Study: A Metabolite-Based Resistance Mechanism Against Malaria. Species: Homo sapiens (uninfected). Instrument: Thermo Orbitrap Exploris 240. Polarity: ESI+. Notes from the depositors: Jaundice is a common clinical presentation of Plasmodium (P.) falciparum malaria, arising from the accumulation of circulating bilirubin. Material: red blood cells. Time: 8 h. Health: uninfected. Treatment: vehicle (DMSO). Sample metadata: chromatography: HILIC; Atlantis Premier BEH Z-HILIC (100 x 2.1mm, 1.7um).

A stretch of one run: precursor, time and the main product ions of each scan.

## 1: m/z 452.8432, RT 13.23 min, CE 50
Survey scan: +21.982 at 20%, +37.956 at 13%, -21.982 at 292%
S [>25%]: 65.3327 196.1595 204.3335 233.6975 256.8910 292.2737

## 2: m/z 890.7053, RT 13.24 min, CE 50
S [>25%]: 408.5550 767.4384 773.4769

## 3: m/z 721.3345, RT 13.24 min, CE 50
S [>25%]: 84.0810 110.0712 170.0878 178.1097 428.9774

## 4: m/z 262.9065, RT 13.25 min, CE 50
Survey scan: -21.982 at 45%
S [>25%]: 71.0500 73.9913 132.5587 164.9298 199.4368 243.7173

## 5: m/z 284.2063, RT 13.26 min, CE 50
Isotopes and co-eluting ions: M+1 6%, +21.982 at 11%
S [>25%]: 62.4601 62.7085 69.4363 71.1413 72.5728 91.5127 106.5920 121.9214 147.3670 158.9380 203.5584 228.4231

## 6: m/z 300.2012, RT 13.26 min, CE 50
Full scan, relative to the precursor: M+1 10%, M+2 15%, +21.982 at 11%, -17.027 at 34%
S [>25%]: 53.0106 59.5824 78.0798 89.6104 117.9325 128.6008

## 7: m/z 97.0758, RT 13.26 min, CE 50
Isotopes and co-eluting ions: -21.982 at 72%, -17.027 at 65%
S [>25%]: 97.0760
M [5-25%]: 72.5232

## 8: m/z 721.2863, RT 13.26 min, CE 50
S [>25%]: 84.0806 86.0965 110.0716 585.0961

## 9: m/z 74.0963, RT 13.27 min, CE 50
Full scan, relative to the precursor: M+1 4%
S [>25%]: 74.0964
M [5-25%]: 46.0651

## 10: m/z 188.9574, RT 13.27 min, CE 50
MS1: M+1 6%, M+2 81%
S [>25%]: 47.2685 47.7307 62.9430 106.9048 154.7729

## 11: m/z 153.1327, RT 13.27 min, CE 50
S [>25%]: 89.0975
M [5-25%]: 136.1064 137.0624

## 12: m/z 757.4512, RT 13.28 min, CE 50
S [>25%]: 507.2770
